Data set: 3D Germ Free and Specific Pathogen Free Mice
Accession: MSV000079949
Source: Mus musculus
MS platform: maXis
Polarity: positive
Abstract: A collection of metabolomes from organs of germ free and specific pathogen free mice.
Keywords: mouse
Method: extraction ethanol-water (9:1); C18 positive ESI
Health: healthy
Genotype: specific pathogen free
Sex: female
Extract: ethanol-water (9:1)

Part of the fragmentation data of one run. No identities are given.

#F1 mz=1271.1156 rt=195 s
#m/z	rel_int
350.117	100
351.118	23
922.010	15
160.041	12
106.066	6
349.796	6
350.053	6
354.261	6
353.117	6
699.551	5
1162.925	5
333.146	5
923.063	5
352.118	5
372.100	5
923.012	5
940.990	5
1090.013	5
1065.340	5
255.793	4
334.094	4
192.085	4
196.942	4
107.067	4
150.975	4
211.985	4
1064.872	4
388.076	4

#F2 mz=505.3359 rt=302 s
#m/z	rel_int
505.333	100
174.997	15
391.352	13
186.986	12
291.084	12
437.457	12
369.006	11
229.980	11
165.088	11
285.179	11
341.121	11
251.146	10
314.959	10
395.022	10
136.934	10
322.022	10
373.203	9
312.115	9
188.919	9
261.055	9
269.111	9
425.237	9
434.100	9
374.914	8
266.888	8
374.994	8
464.158	8
410.181	7

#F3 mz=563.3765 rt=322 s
#m/z	rel_int
563.379	100
483.080	20
256.906	18
339.244	17
410.826	16
347.898	15
129.105	15
468.145	15
107.968	14
452.993	14
521.207	14
223.107	13
171.082	13
164.917	12
256.951	12
475.135	12
510.974	12
293.919	12
323.129	11
385.155	10
552.276	10
248.172	10
468.993	10
434.730	9
115.973	9
307.033	9
406.963	9
410.395	9

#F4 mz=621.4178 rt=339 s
#m/z	rel_int
621.418	100
393.971	13
135.005	12
302.141	12
236.112	12
390.047	11
163.864	11
316.997	10
285.991	10
316.962	10
478.985	10
379.112	9
158.899	9
337.207	9
343.150	9
401.153	8
416.019	8
444.792	8
593.263	8
243.224	8
472.940	8
530.016	8
176.977	8
404.968	8
413.012	8
233.158	8
417.070	8
254.814	8

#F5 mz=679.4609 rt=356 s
#m/z	rel_int
679.461	100
259.135	13
314.948	12
455.284	11
677.393	11
675.894	11
522.833	10
351.180	10
591.004	10
658.172	9
117.089	9
164.024	9
184.068	9
455.136	9
636.145	9
274.146	9
507.829	9
204.051	9
552.981	9
610.419	9
450.795	8
641.264	8
569.174	8
521.034	8
535.002	7
602.084	7
602.460	7
407.922	7

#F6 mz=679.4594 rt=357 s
#m/z	rel_int
679.459	100
173.134	10
386.217	9
503.979	8
222.161	8
561.870	8
550.987	8
308.909	8
434.025	7
563.054	7
414.682	7
494.987	7
340.955	7
419.937	7
454.114	7
612.671	7
155.000	6
240.155	6
100.021	6
175.133	6
391.934	6
471.040	6
293.193	6
351.038	6
426.012	6
429.309	6
437.233	6
479.268	6

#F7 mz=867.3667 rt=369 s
#m/z	rel_int
453.168	100
454.172	18
455.166	14
438.198	9
749.001	8
235.932	8
252.914	8
863.515	7
784.969	7
786.992	7
524.266	7
568.250	6
654.068	6
312.188	6
453.907	6
290.243	6
426.850	6
806.039	6
807.880	6
571.828	6
625.948	6
297.155	6
831.962	6
539.892	5
343.290	5
457.046	5
672.364	5
564.168	5

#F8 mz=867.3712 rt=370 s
#m/z	rel_int
453.167	100
454.170	28
455.163	14
453.223	8
281.175	7
219.190	7
589.691	7
764.025	7
493.136	7
456.169	6
373.256	6
164.919	5
489.176	5
798.460	5
437.199	5
709.882	5
259.224	5
304.877	5
834.015	5
471.122	5
540.927	5
606.218	5
741.046	5
805.976	5
823.166	5
333.084	4
453.005	4
379.062	4

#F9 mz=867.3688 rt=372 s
#m/z	rel_int
453.167	100
454.168	31
455.166	13
437.193	6
313.866	4
453.274	4
407.019	4
338.021	4
119.082	4
453.090	3
578.292	3
735.019	3
456.165	3
86.094	3
452.551	3
375.899	3
510.835	3
826.072	3
268.266	3
701.391	3

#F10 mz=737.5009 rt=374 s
#m/z	rel_int
737.503	100
184.072	20
437.200	19
694.297	15
645.273	15
473.996	14
419.791	13
718.984	13
312.044	12
325.065	12
690.980	12
605.978	12
323.150	11
699.114	11
715.035	11
497.370	11
625.041	11
243.057	11
438.198	11
518.167	11
471.062	11
496.201	11
453.023	10
588.365	10
735.522	10
588.331	10
181.110	10
582.991	10

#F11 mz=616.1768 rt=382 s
#m/z	rel_int
616.177	100
557.161	48
558.165	17
559.172	8
555.163	7
614.296	6
614.175	5
405.032	5
515.243	5
557.106	5
343.250	5
335.854	5
358.737	4
378.416	4
247.118	4
345.042	4
215.139	4
228.938	4
498.145	4
177.962	4
472.033	4
209.111	4
556.483	4
400.783	3
515.017	3
307.161	3
544.153	3
290.063	3

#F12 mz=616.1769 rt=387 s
#m/z	rel_int
616.176	100
557.162	42
558.167	11
614.184	8
559.166	5
556.170	5
555.167	4
498.151	3
557.240	2
558.239	2
574.168	2
258.316	2
602.147	2
613.370	2
204.904	2
359.219	2
475.815	2
500.038	1
409.151	1
495.244	1
499.165	1
512.161	1
492.752	1
602.211	1
614.296	1
480.352	1
371.220	1
535.163	1

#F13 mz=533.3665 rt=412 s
#m/z	rel_int
533.368	100
485.123	20
315.114	14
216.094	14
356.261	13
491.047	12
221.060	12
143.015	11
490.245	11
207.027	11
477.195	11
100.948	10
205.970	10
186.905	9
383.013	9
282.279	9
354.912	9
198.989	9
408.107	8
302.155	8
242.286	8
417.416	8
425.172	8
372.271	7
405.169	7
408.163	7
233.047	7
310.996	7

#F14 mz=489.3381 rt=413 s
#m/z	rel_int
489.339	100
419.175	40
371.160	26
402.165	14
270.940	13
437.274	13
365.144	13
419.261	13
252.945	13
420.133	13
321.212	12
389.171	12
386.186	12
197.045	11
193.081	11
223.033	11
301.198	11
335.195	11
383.176	11
438.192	11
443.247	11
290.172	10
248.225	10
319.096	10
294.870	9
412.871	9
483.577	9
219.997	9

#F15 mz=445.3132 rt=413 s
#m/z	rel_int
445.311	100
297.015	18
345.101	16
199.124	15
383.188	14
226.092	13
396.892	13
383.094	13
389.204	13
243.053	12
287.193	12
399.240	12
233.068	11
419.176	11
172.983	11
357.233	11
252.181	10
258.965	10
384.196	10
325.215	9
357.177	9
437.174	9
125.098	9
338.208	8
401.156	8
236.149	8
435.775	7
419.224	7

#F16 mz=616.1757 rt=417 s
#m/z	rel_int
616.174	100
557.162	43
614.183	19
558.166	17
184.075	16
485.967	16
165.014	15
516.159	14
479.364	14
337.221	12
290.812	12
311.044	12
472.352	12
216.131	12
269.166	12
551.463	12
459.825	11
462.895	11
233.171	11
365.246	11
278.942	11
337.178	11
475.212	11
311.265	10
465.070	10
497.090	10
155.081	10
557.703	10

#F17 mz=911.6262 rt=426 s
#m/z	rel_int
911.625	100
762.366	15
374.856	14
796.248	13
764.157	13
523.264	12
708.907	12
224.061	11
440.013	11
552.262	11
907.749	11
668.359	11
760.616	10
806.066	10
522.374	10
357.143	10
909.127	10
292.214	10
541.015	10
685.847	9
213.106	9
321.918	9
557.520	9
734.007	9
335.301	8
741.555	8
527.077	8
175.159	8

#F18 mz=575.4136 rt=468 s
#m/z	rel_int
575.413	100
245.119	17
101.058	14
291.236	14
199.104	13
573.388	13
140.919	12
432.308	12
480.252	12
181.951	12
366.303	12
470.776	12
250.076	12
280.891	12
174.880	12
507.197	12
321.055	11
343.224	11
162.997	11
434.983	11
309.175	9
511.324	9
286.997	9
527.370	9
471.027	9
517.225	9
431.334	8
570.958	8

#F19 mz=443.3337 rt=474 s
#m/z	rel_int
443.334	100
185.792	10
241.089	9
319.202	9
163.150	9
242.171	9
139.065	8
307.266	8
222.860	7
400.281	7
381.935	7
441.311	7
217.094	7
216.874	7
355.147	7
399.244	7
426.381	7
273.182	6
186.907	6
186.090	6
355.866	5
421.245	5
340.217	5
440.985	4
441.365	4

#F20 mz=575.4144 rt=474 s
#m/z	rel_int
575.407	100
321.250	21
523.701	16
556.361	15
304.068	15
130.053	14
216.977	13
476.999	13
213.013	13
567.202	13
290.808	12
242.285	12
151.077	11
359.147	11
258.997	10
383.148	10
507.295	10
395.274	10
476.200	10
315.025	10
461.271	9
367.243	9
485.073	9
355.289	8
403.134	8
573.364	8
331.203	8
357.142	7

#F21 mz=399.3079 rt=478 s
#m/z	rel_int
399.309	100
319.288	9
396.117	9
180.902	9
165.021	8
296.301	8
119.087	8
299.142	7
238.851	7
359.227	7
256.862	5
343.220	5
347.276	5
297.299	4
274.953	4

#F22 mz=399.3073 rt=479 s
#m/z	rel_int
399.304	100
184.076	27
291.229	16
333.222	16
124.998	15
241.164	14
221.110	14
119.085	14
146.972	14
335.166	13
184.008	13
169.057	12
294.362	12
174.978	12
248.247	12
132.099	11
296.295	11
297.292	10
328.965	10
186.033	9
213.051	8
145.083	8
301.071	8
315.188	8
341.212	8
359.208	8
362.811	8
191.185	8

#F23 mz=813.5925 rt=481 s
#m/z	rel_int
184.072	100
157.120	29
750.508	12
772.200	12
185.070	12
158.123	11
159.139	11
379.043	11
619.474	11
252.130	10
488.165	10
797.577	10
160.140	10
499.331	10
811.697	10
598.022	9
601.532	9
215.162	9
439.346	9
638.302	9
676.348	9
701.880	9
419.281	8
146.981	8
357.191	8
464.337	8
431.172	8
653.452	8

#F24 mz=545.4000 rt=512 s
#m/z	rel_int
545.403	100
161.059	12
165.906	10
543.018	10
379.167	9
417.248	9
445.321	9
450.377	9
313.060	9
473.307	9
164.922	8
486.125	8
501.928	8
377.280	8
535.296	8
194.004	8
162.050	7
303.196	7
410.108	7
109.097	7
312.300	7
406.093	7
467.152	7
543.574	7
175.141	7
342.992	7
345.241	7
346.213	7

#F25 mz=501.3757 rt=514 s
#m/z	rel_int
501.374	100
177.117	13
499.482	12
123.114	12
385.268	12
441.332	11
457.277	11
103.074	10
201.123	10
499.269	9
184.883	9
337.196	9
274.231	9
291.114	9
362.069	9
460.550	9
354.327	8
453.284	8
499.326	7
495.049	7
201.047	7
305.151	7
324.971	7
226.954	7
423.235	6
415.042	6

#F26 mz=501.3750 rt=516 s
#m/z	rel_int
501.375	100
300.815	18
240.109	16
198.997	15
195.980	15
457.311	15
189.044	15
275.012	14
107.974	13
371.231	13
402.930	13
279.135	12
286.836	12
268.263	11
450.035	11
309.066	10
164.932	10
230.088	8
460.115	7
142.946	6
305.241	6
457.373	6
465.207	6
156.093	6
352.253	6

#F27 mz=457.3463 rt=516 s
#m/z	rel_int
457.352	100
397.264	12
381.271	12
210.049	11
221.092	11
453.940	11
170.093	11
175.017	10
186.902	10
277.215	10
153.986	9
343.211	9
439.346	9
215.139	9
399.188	9
111.080	8
194.029	8
231.946	8
223.119	8
338.156	8
337.258	7
455.229	7
349.204	7
393.229	6

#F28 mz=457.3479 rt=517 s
#m/z	rel_int
457.349	100
133.079	16
121.071	14
227.209	13
184.070	13
129.087	13
444.541	12
409.232	11
293.241	10
293.337	10
166.006	10
313.197	10
335.170	10
105.069	10
215.180	10
363.914	10
450.188	10
420.353	9
139.138	9
242.075	9
281.785	9
401.332	8
253.116	8
343.000	8
451.226	8
245.991	7
235.163	7
315.799	7

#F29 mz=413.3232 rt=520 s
#m/z	rel_int
413.322	100
338.211	18
97.059	16
81.064	15
184.071	12
185.018	12
119.081	12
191.179	12
287.156	11
373.829	10
395.412	10
179.037	10
125.131	9
372.327	9
393.170	8
236.176	8
187.011	7
374.740	7
189.009	6
174.051	6
345.230	5
185.129	5

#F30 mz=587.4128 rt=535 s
#m/z	rel_int
587.413	100
585.386	19
361.189	14
442.294	14
235.127	13
285.266	13
238.802	13
488.179	13
113.080	12
134.030	12
263.160	12
434.407	11
405.321	11
388.224	11
291.114	10
478.986	10
326.888	10
497.015	10
582.636	10
197.132	9
528.014	9
301.130	9
280.079	9
345.245	9
346.783	9
363.281	9
437.786	9
176.029	9

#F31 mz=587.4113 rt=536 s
#m/z	rel_int
587.417	100
478.533	13
117.968	12
184.887	11
129.071	11
585.330	11
87.046	10
118.087	10
242.846	9
331.171	9
492.933	9
185.078	9
196.998	9
539.185	9
283.272	9
552.935	8
185.021	8
231.120	8
519.583	8
530.236	8
500.002	8
582.281	8
305.245	7
519.420	7
253.059	7
325.161	7
345.293	7
197.931	7

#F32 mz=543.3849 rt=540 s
#m/z	rel_int
543.387	100
365.011	14
235.124	13
263.108	13
356.298	12
458.339	12
540.335	12
285.300	12
372.961	11
367.842	11
256.260	11
377.304	11
211.079	10
540.409	10
313.303	10
365.094	10
541.558	10
193.017	9
303.005	9
540.530	9
132.994	9
541.385	9
311.295	8
447.303	8
397.304	8
384.286	8
540.377	8
459.293	7

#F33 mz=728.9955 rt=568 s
#m/z	rel_int
685.431	100
686.439	25
687.435	25
586.996	24
184.068	21
685.244	18
159.140	16
232.131	15
133.083	15
528.909	14
215.142	13
480.222	13
186.119	13
274.185	13
666.496	12
184.904	12
151.107	12
194.101	12
233.175	11
267.180	11
689.298	11
200.109	11
487.085	11
684.791	11
385.904	11
689.371	11
173.001	11
443.276	11

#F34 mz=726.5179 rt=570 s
#m/z	rel_int
685.436	100
686.436	39
117.091	25
186.127	22
687.444	17
215.143	15
175.135	13
390.275	12
157.104	11
244.858	10
508.694	10
371.236	10
589.417	9
176.136	9
607.383	9
233.176	9
556.423	9
162.906	8
570.978	8
663.487	8
203.124	8
273.179	8
600.505	8
292.228	8
210.116	8
215.168	8
525.250	8
620.436	8

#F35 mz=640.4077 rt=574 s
#m/z	rel_int
640.410	100
87.045	18
203.126	17
200.123	17
261.139	11
140.071	10
261.165	10
117.090	10
185.890	9
166.085	9
221.140	9
156.998	8
594.630	8
103.050	8
414.974	8
423.832	8
200.957	8
156.966	8
284.817	8
637.333	8
179.035	8
361.264	8
638.347	8
331.214	7
463.242	7
513.209	7
617.398	7
359.201	7

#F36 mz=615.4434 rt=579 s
#m/z	rel_int
615.443	100
183.965	11
186.202	11
162.916	10
190.114	9
357.094	9
357.147	9
313.905	8
320.337	8
589.489	8
176.068	8
285.820	8
557.600	8
133.086	8
341.308	7
555.457	7
613.395	7
355.919	7
128.915	7
134.090	7
269.992	7
451.234	7
497.361	7
578.756	7
86.099	7
205.081	7
531.849	7
178.063	6

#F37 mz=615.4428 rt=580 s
#m/z	rel_int
615.443	100
343.931	13
300.798	13
264.265	12
613.401	12
215.151	11
199.118	11
372.170	11
523.688	10
612.897	10
465.950	10
318.021	9
612.356	9
311.297	9
501.336	9
601.928	9
225.181	9
561.399	9
576.377	9
261.859	8
457.276	8
506.580	8
612.390	8
186.894	8
576.114	8
229.151	7
220.954	7
334.282	7

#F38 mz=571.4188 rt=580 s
#m/z	rel_int
571.417	100
121.102	13
268.824	12
399.324	12
273.952	12
125.094	12
423.333	11
458.799	11
480.888	11
263.250	11
569.160	11
241.160	10
479.812	10
101.058	10
220.106	10
540.086	10
184.888	9
322.150	9
426.316	9
98.939	9
529.362	9
245.897	8
530.868	8
311.293	8
569.444	8
303.847	8
88.047	8
258.876	7

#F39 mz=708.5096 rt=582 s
#m/z	rel_int
663.455	100
607.386	62
495.260	57
551.327	44
608.389	32
664.454	31
184.072	25
496.263	18
552.330	14
607.475	13
665.454	13
499.895	13
706.442	11
609.392	11
414.767	10
467.233	10
152.905	9
350.148	9
686.456	9
245.156	9
663.388	9
449.226	9
580.870	9
606.207	9
185.072	9
269.857	9
556.802	9
205.137	8

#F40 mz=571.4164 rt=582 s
#m/z	rel_int
571.416	100
569.317	18
488.327	15
89.059	12
238.141	11
523.337	11
251.149	11
162.906	11
489.276	11
554.407	11
123.083	10
528.991	10
286.809	10
327.175	10
567.349	10
343.227	9
346.790	9
377.214	9
569.404	9
153.043	8
275.955	8
565.021	8
569.562	8
359.935	8
441.323	8
239.090	8
311.300	8
523.405	8

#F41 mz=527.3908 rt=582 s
#m/z	rel_int
527.386	100
525.372	20
109.103	18
274.923	16
349.899	13
244.848	13
473.289	13
184.891	12
484.036	12
329.238	11
469.319	11
188.902	11
262.289	11
363.129	11
380.189	11
315.689	10
361.147	10
508.312	10
483.424	9
228.162	9
348.206	9
267.118	9
268.110	9
245.143	8
435.061	8
283.261	8
171.079	7
457.207	7

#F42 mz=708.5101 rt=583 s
#m/z	rel_int
607.390	100
551.325	86
663.449	84
552.330	68
495.272	53
664.452	52
608.393	37
665.456	35
184.073	29
551.409	22
496.269	13
147.121	13
647.263	13
607.074	12
497.252	12
579.143	12
520.798	11
184.105	11
607.495	11
233.177	11
433.214	10
451.238	10
462.083	10
485.410	10
705.439	10
148.126	10
393.462	10
283.268	9

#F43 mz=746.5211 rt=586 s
#m/z	rel_int
117.093	100
663.452	91
186.127	51
233.172	33
685.432	32
664.463	32
175.130	29
244.170	22
215.142	19
184.074	18
360.230	16
686.430	16
273.182	15
131.032	15
669.943	14
349.275	14
186.180	13
687.421	13
60.964	13
147.056	13
303.220	13
175.154	13
104.110	12
190.076	12
582.876	12
390.259	12
198.118	12
671.483	12

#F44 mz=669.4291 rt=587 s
#m/z	rel_int
669.436	100
203.126	37
200.121	27
258.168	27
229.141	18
665.466	18
87.043	16
553.334	12
609.382	11
610.410	11
433.012	9
261.169	9
106.932	8
429.264	8
230.151	8
284.816	8
383.192	8
667.112	8
666.469	8
239.158	8
331.208	8
416.243	8
145.084	8
205.132	8
157.118	7
171.012	7
215.145	7
171.101	7

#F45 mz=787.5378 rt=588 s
#m/z	rel_int
124.086	100
184.073	58
125.085	36
686.421	21
122.095	20
664.467	18
173.025	17
147.986	17
196.009	17
153.127	16
525.432	15
786.032	15
450.715	15
607.404	14
123.090	13
580.881	13
577.509	13
284.819	13
336.281	13
608.405	13
146.909	12
185.075	12
190.899	12
340.779	12
341.304	12
395.290	12
454.971	12
551.331	12

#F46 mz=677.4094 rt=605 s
#m/z	rel_int
607.395	100
551.328	67
663.455	61
495.260	50
664.458	33
608.390	30
439.193	29
677.407	26
552.338	23
371.155	20
607.555	19
496.265	19
264.859	15
145.100	15
291.209	15
560.364	14
242.840	14
440.193	14
284.823	14
343.231	14
408.323	14
215.151	13
467.797	13
612.174	13
607.457	13
187.163	12
495.873	12
612.327	12

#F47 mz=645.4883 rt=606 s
#m/z	rel_int
645.488	100
146.911	18
141.086	17
367.030	17
335.231	15
256.896	15
163.061	14
268.820	14
407.315	14
619.405	14
419.945	13
233.201	13
340.199	13
496.833	13
246.081	13
378.308	12
408.761	12
508.133	11
528.223	11
203.130	11
445.744	11
596.060	10
138.908	10
251.133	10
526.466	10
342.767	10
474.376	10
221.193	9

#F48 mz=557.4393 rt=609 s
#m/z	rel_int
557.437	100
184.891	15
185.895	15
284.815	15
449.172	13
391.363	12
545.063	12
137.101	11
180.143	11
227.202	11
371.070	11
225.116	11
245.224	11
421.217	11
450.048	10
205.109	10
554.052	10
355.087	10
162.992	10
295.188	10
347.157	9
446.127	9
197.981	9
343.765	9
391.300	9
457.274	9
400.452	9
388.341	8

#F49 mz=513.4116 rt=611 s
#m/z	rel_int
513.413	100
256.260	24
315.160	13
415.813	11
272.821	11
336.799	11
469.200	10
469.303	10
426.802	10
176.067	10
177.107	10
210.156	9
347.217	9
149.025	9
226.951	9
284.233	9
363.778	9
183.063	9
318.805	9
256.308	8
290.823	8
443.059	8
279.198	8
346.943	8
372.251	8
252.876	8
237.186	7
216.921	7

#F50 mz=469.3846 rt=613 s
#m/z	rel_int
469.385	100
89.061	15
160.918	11
403.034	11
444.818	11
97.106	11
144.115	9
181.946	9
467.805	9
209.114	8
307.168	8
109.103	8
409.256	8
81.080	8
87.041	7
385.183	7
79.054	7
162.916	7
141.129	7
279.112	6
331.233	6
463.383	6
465.727	6
254.243	6
273.061	6
182.947	6
241.111	6
467.186	6

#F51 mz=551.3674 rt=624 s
#m/z	rel_int
87.043	100
551.375	95
184.886	88
549.388	78
324.044	64
381.191	63
216.921	55
469.028	55
135.003	53
248.993	52
549.611	47
262.951	46
200.951	45
530.333	45
280.818	44
313.289	44
549.421	44
233.198	43
165.121	42
286.995	42
399.280	42
208.890	42
410.214	42
513.499	41
437.886	40
456.868	40
475.503	40
549.474	39
